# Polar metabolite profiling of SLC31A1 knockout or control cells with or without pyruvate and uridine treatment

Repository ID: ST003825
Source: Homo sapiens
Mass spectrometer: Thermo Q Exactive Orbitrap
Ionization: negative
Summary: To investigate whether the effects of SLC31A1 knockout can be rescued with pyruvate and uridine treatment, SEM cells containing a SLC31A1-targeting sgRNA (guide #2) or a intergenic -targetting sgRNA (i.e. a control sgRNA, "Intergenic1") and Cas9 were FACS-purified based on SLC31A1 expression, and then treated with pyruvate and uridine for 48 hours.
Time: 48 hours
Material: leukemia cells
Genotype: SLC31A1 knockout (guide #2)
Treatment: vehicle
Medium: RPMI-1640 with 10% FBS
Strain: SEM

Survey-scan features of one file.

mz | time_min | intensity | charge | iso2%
110.991 | 5.19 | 3.4e7 | - | -
200.018 | 5.19 | 2.2e7 | - | -
257.993 | 5.19 | 1.5e7 | - | -
258.000 | 5.19 | 7.4e6 | - | -
229.959 | 5.19 | 4.1e6 | - | -
257.936 | 5.19 | 2.3e6 | - | -
197.977 | 5.19 | 2.1e6 | - | -
258.026 | 5.21 | 2.8e6 | - | -
394.992 | 5.21 | 1.5e7 | - | -
151.981 | 5.21 | 8.3e6 | - | -
395.000 | 5.21 | 5.6e6 | - | -
243.989 | 5.21 | 2.0e6 | - | -
258.091 | 5.24 | 6.7e6 | - | -
395.172 | 5.24 | 4.6e6 | - | -
257.869 | 5.24 | 4.6e6 | - | -
228.997 | 5.24 | 1.8e6 | - | -
173.007 | 5.24 | 1.6e6 | - | -
178.987 | 5.24 | 1.6e6 | - | -
258.010 | 5.26 | 7.7e6 | 1 | -
758.972 | 5.26 | 6.3e6 | 1 | -
175.486 | 5.26 | 1.9e6 | - | -
170.020 | 5.26 | 1.8e6 | - | -
243.985 | 5.26 | 1.6e6 | - | -
362.993 | 5.28 | 1.7e7 | - | -
228.013 | 5.29 | 3.3e7 | 1 | 3
275.013 | 5.29 | 2.2e7 | 1 | 6
272.002 | 5.29 | 9.3e6 | 1 | -
198.015 | 5.29 | 6.6e6 | - | -
245.015 | 5.29 | 5.2e6 | - | -
229.975 | 5.29 | 1.9e6 | - | -
269.039 | 5.31 | 1.1e7 | 1 | 7
258.095 | 5.31 | 3.6e6 | - | -
199.023 | 5.31 | 2.2e6 | - | -
126.968 | 5.31 | 1.6e6 | - | -
363.997 | 5.33 | 2.8e6 | - | -
80.965 | 5.33 | 3.7e6 | - | -
94.981 | 5.36 | 2.5e6 | - | -
89.024 | 5.38 | 3.0e7 | 1 | -
135.057 | 5.38 | 1.8e6 | - | -
138.002 | 5.38 | 1.7e6 | - | -
258.010 | 5.40 | 3.1e6 | - | -
151.981 | 5.43 | 3.1e6 | - | -
395.172 | 5.46 | 2.1e6 | - | -
395.008 | 5.55 | 4.1e6 | - | -
394.758 | 5.56 | 2.0e6 | - | -
257.874 | 5.58 | 2.2e6 | - | -
89.024 | 5.61 | 2.5e7 | - | -
177.041 | 5.70 | 3.5e6 | - | -
141.019 | 5.73 | 1.8e6 | - | -
122.991 | 5.75 | 1.4e7 | - | -
111.009 | 5.78 | 3.0e6 | - | -
153.993 | 5.78 | 2.9e6 | - | -
112.988 | 5.78 | 2.0e6 | - | -
258.010 | 5.80 | 2.1e6 | - | -
129.019 | 5.80 | 8.3e6 | - | -
130.087 | 5.80 | 4.9e6 | - | -
190.036 | 5.80 | 2.5e6 | - | -
142.999 | 5.83 | 4.1e6 | - | -
191.020 | 5.83 | 2.6e6 | - | -
289.038 | 5.85 | 3.0e6 | - | -
89.024 | 5.85 | 2.9e7 | - | -
233.031 | 5.85 | 2.9e6 | - | -
137.105 | 5.85 | 1.6e6 | - | -
99.009 | 5.88 | 3.3e6 | - | -
794.941 | 5.92 | 2.0e6 | - | -
395.174 | 5.92 | 1.9e6 | - | -
139.989 | 5.95 | 5.2e6 | - | -
89.024 | 6.00 | 3.1e7 | - | -
153.992 | 6.00 | 2.6e6 | - | -
107.991 | 6.00 | 1.6e6 | - | -
394.761 | 6.05 | 1.6e6 | - | -
426.938 | 6.09 | 1.7e7 | 1 | 12
395.176 | 6.09 | 1.9e6 | - | -
153.993 | 6.10 | 2.4e6 | - | -
153.992 | 6.15 | 2.2e6 | - | -
139.989 | 6.32 | 3.6e6 | - | -
395.000 | 6.32 | 2.1e6 | - | -
395.167 | 6.34 | 1.6e6 | - | -
153.992 | 6.42 | 2.4e6 | - | -
89.024 | 6.44 | 2.0e7 | - | -
122.991 | 6.44 | 1.1e7 | - | -
394.924 | 6.46 | 4.0e6 | - | -
139.989 | 6.47 | 3.9e6 | - | -
395.172 | 6.49 | 1.8e6 | - | -
394.758 | 6.54 | 2.2e6 | - | -
154.985 | 6.56 | 1.9e6 | - | -
153.992 | 6.59 | 1.8e6 | - | -
89.024 | 6.61 | 1.8e7 | - | -
75.009 | 6.84 | 1.8e6 | - | -
758.971 | 6.89 | 1.9e6 | 1 | 51
128.035 | 6.94 | 3.6e7 | 1 | 1
89.024 | 6.94 | 2.3e7 | - | -
119.035 | 6.94 | 1.9e7 | 1 | 1
172.025 | 6.94 | 8.1e6 | 1 | -
142.015 | 6.94 | 1.6e6 | - | -
364.992 | 6.96 | 4.9e7 | 1 | 8
138.986 | 6.96 | 6.8e6 | - | -
115.004 | 6.96 | 4.0e6 | - | -
586.993 | 6.96 | 2.8e6 | 1 | 13
333.019 | 6.99 | 2.5e6 | 1 | -
